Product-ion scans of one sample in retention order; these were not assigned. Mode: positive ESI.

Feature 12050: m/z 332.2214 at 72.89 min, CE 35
m/z,Intensity
101.9936,100.00
290.1806,3.13
291.0234,2.04
304.3654,2.07
314.2500,11.13
315.1649,2.16

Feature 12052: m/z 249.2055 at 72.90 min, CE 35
m/z,Intensity
109.0387,33.86
150.8809,21.36
173.2256,79.93
177.0652,100.00
183.0794,33.08
191.2373,22.42
193.0189,21.77
203.1124,61.08
205.0756,25.56
208.1243,26.10
214.1436,23.46
220.9762,72.46
230.8504,28.69
234.0443,47.44

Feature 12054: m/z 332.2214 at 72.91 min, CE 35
m/z,Intensity
102.0267,100.00
286.2464,4.42
291.1946,2.45
304.3533,4.48
314.2769,10.61
315.3116,2.26

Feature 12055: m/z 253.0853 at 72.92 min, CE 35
m/z,Intensity
128.9627,7.68
130.0983,17.05
140.9585,5.78
150.9804,96.58
152.0524,100.00
153.0357,28.30
185.0203,5.66
195.1618,6.06
225.9954,10.42
227.2552,10.02
237.2641,19.19
238.1865,10.22
239.0209,30.00
240.0477,10.75

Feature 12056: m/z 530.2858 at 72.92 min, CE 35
m/z,Intensity
321.2330,9.99
333.2838,12.84
338.2622,21.06
350.2667,100.00
383.2991,8.28
401.3227,25.95
406.3517,4.42
455.1223,4.42
467.3111,3.80
484.2665,5.10
498.3052,9.63
511.7244,4.32
512.3646,21.25
513.3145,31.03

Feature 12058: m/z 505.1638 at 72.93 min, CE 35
m/z,Intensity
253.0576,77.49
308.3687,20.29
309.1483,17.25
349.3391,19.38
355.3302,100.00
385.2518,17.59
431.0619,75.78
447.4034,27.37
459.3036,25.66
469.4239,18.96
477.3343,19.49
486.6645,54.10
487.3795,75.05
495.8495,26.98

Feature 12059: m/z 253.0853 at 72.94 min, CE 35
m/z,Intensity
103.9922,5.29
129.0144,5.43
130.0885,13.48
150.9237,82.71
152.0000,100.00
153.0873,21.96
167.1568,4.77
168.0447,4.80
198.0835,13.67
226.0865,20.61
237.1205,6.70
238.1868,8.00
239.1618,24.85
240.2938,6.81

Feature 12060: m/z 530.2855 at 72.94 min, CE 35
m/z,Intensity
302.1777,3.60
321.1635,11.54
333.2366,12.09
338.2567,17.04
350.2064,100.00
384.3447,3.88
401.3032,28.05
455.2424,4.00
467.2720,2.98
484.3603,5.70
498.1998,10.21
502.2945,6.54
512.2456,25.15
513.3209,22.77

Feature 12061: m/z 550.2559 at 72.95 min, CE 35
m/z,Intensity
360.3090,10.27
403.4574,64.36
404.3429,100.00
405.4236,93.90
422.1280,16.94
476.4391,23.58
477.4135,14.05
492.4417,10.66
493.4448,20.67
508.4164,12.50
520.4543,30.18
524.4485,21.56
533.5328,10.74
534.4145,17.11

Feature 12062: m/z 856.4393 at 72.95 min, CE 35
m/z,Intensity
517.4921,2.03
628.4421,5.00
646.4201,2.53
703.6219,3.46
731.3449,2.21
806.5442,14.78
823.9622,10.02
824.5691,100.00
837.5445,3.57
838.4350,4.86

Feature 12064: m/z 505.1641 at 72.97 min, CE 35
m/z,Intensity
253.1552,81.15
309.2274,18.40
355.2809,48.71
375.0650,13.65
376.2030,14.44
417.3724,12.98
439.9922,13.55
447.4341,21.68
461.2224,20.83
469.3844,19.36
475.2049,21.91
486.3242,45.51
487.1917,100.00
496.0653,18.05

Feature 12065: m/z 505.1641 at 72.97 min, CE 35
m/z,Intensity
253.0669,18.33
355.1508,61.18
356.3940,41.80
369.7433,37.43
398.9096,41.77
405.1786,17.63
410.0210,18.76
431.4092,20.43
445.3105,27.12
460.8268,28.27
468.4109,25.81
487.4951,100.00
488.4187,74.76
496.9435,58.30

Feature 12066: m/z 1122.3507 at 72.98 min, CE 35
m/z,Intensity
667.1499,7.48
767.1389,6.61
778.0132,20.48
780.8264,5.73
878.1338,24.60
879.3953,10.19
890.3787,22.05
891.3120,20.23
970.0225,15.73
990.1154,100.00
991.1138,28.59
1056.4933,5.79
1059.6754,7.03
1093.7987,6.58

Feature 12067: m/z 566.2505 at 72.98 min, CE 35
m/z,Intensity
271.1191,19.25
272.1003,25.00
274.1111,10.36
275.2008,11.62
401.3917,22.53
404.2368,13.33
419.2957,22.84
434.1656,12.08
491.5998,7.88
520.2282,22.92
547.5053,20.08
548.3163,100.00
556.7703,11.66
557.4332,10.39

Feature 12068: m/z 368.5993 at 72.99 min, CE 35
m/z,Intensity
239.0869,7.99
267.2976,10.61
269.9223,11.11
279.0106,9.81
281.2451,8.99
309.1940,13.29
323.0044,29.86
325.1468,16.55
327.2117,47.75
337.2176,15.78
340.2421,12.94
350.2556,100.00
351.2737,92.92
359.9500,8.29

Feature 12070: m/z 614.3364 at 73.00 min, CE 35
m/z,Intensity
381.0681,17.40
485.5096,16.88
487.8065,16.61
515.4261,18.76
553.1113,17.19
568.4044,24.76
578.1887,16.63
580.5724,20.98
581.3640,17.29
590.5820,18.37
593.6786,23.52
595.5126,100.00
596.6432,69.04
597.5126,20.85

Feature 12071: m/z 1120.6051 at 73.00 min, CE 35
m/z,Intensity
451.3162,54.88
500.3133,21.59
642.9951,57.71
794.8096,43.26
828.2661,49.56
836.5055,100.00
869.7565,51.56
884.6167,64.89
908.2277,32.37
1049.1410,50.15
1055.8644,25.66
1092.5261,25.61
1102.8546,23.67
1108.6394,69.92

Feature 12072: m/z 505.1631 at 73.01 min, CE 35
m/z,Intensity
253.1135,68.07
254.2179,66.89
283.0792,20.35
355.3862,36.74
356.4152,17.72
398.2497,29.03
410.2015,28.08
431.9891,46.04
460.4981,22.67
483.0121,20.08
487.4414,76.42
488.3250,100.00
489.4839,35.11
497.2839,18.79

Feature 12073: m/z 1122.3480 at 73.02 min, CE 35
m/z,Intensity
442.1306,6.06
555.2053,5.34
566.5626,7.19
715.2814,6.87
767.1642,10.27
789.9100,5.98
790.8925,5.26
878.1571,41.28
885.9464,7.40
890.2133,19.42
924.2776,5.25
990.1696,100.00
991.1621,21.62
1053.9673,8.20

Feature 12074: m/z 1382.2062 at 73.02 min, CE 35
m/z,Intensity
807.7145,23.55
1166.0964,25.90
1183.3363,11.03
1318.6399,100.00
1363.8010,49.83

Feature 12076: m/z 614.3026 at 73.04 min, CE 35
m/z,Intensity
362.0897,27.34
382.2497,14.65
446.3869,14.62
488.1021,41.14
512.1998,15.25
524.0500,15.48
539.4057,23.23
568.2232,46.24
578.2562,22.06
581.6629,14.62
595.0327,45.39
595.7883,100.00
596.5005,50.00
597.7859,17.71

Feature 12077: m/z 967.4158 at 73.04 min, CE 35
m/z,Intensity
479.4559,82.47
641.6046,51.71
699.3149,92.14
700.3487,100.00
813.4297,58.25
819.7265,52.10
820.5301,64.50
837.5692,97.31
853.6170,58.11
893.2454,50.44
930.7480,57.28
931.7928,51.32
948.8584,60.06
959.7249,55.66

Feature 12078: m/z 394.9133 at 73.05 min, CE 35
m/z,Intensity
197.0217,4.64
233.1083,6.48
279.3286,4.18
296.8610,4.11
306.9247,4.76
321.2618,3.77
336.9457,11.28
349.0066,11.15
353.1313,37.50
354.1217,19.59
359.3519,4.14
367.3264,4.40
376.1832,25.54
377.3799,100.00

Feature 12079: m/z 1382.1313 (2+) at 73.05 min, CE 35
m/z,Intensity
1119.5303,26.42
1127.3621,65.62
1291.8920,28.42
1310.3853,46.07
1352.0040,46.56
1353.6560,100.00

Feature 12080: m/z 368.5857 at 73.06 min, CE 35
m/z,Intensity
198.1186,10.25
207.2454,10.06
209.0035,9.92
280.2173,11.51
309.3134,20.86
323.1773,77.25
325.3977,18.73
327.2195,70.95
333.2603,12.62
336.2767,19.48
337.3658,12.66
347.9333,11.34
350.2133,70.12
351.1945,100.00

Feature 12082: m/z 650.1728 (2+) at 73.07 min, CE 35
m/z,Intensity
397.5541,5.56
398.2139,12.40
524.1218,100.00
604.2259,2.75

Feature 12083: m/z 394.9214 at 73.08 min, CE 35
m/z,Intensity
200.9345,4.43
332.1781,4.87
333.1646,3.67
335.3475,4.66
348.3275,6.74
349.2544,7.68
350.0973,3.62
350.9035,3.93
353.0410,30.93
354.1903,32.62
359.4370,6.01
376.3533,27.88
377.3138,100.00
379.4299,4.19

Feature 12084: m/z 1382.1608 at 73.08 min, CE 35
m/z,Intensity
551.2501,37.08
1060.5985,51.42
1134.8250,31.01
1183.5220,100.00
1217.4238,51.32
1230.8005,52.15
1260.4731,76.51
1363.1174,57.47
1363.9714,18.15

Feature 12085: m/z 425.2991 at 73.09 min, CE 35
m/z,Intensity
235.2200,12.66
253.2407,14.66
295.1434,13.00
298.7240,10.53
337.1833,9.20
339.3842,9.94
367.3136,14.82
374.8148,7.82
381.2640,45.68
383.7907,9.77
393.8521,8.94
406.4767,22.02
407.2968,100.00
416.4788,14.83

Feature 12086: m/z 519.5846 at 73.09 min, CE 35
m/z,Intensity
267.2275,51.95
271.2518,50.24
283.1517,16.06
373.3574,21.61
419.2909,24.60
459.3839,27.69
473.4104,18.84
475.5677,16.85
487.4048,29.93
491.1944,33.91
501.2667,100.00
502.3474,31.27
503.7018,14.81
510.4773,15.32

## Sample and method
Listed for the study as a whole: Petroselinum crispum, blank sample
Acquired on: LTQ-FT (Thermo Fisher Scientific)
Run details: organism: Petroselinum crispum; tissue: root; cultivar: Paramount; treatment: cultivation shelf grown
Study: LC-MS analysis of parsley
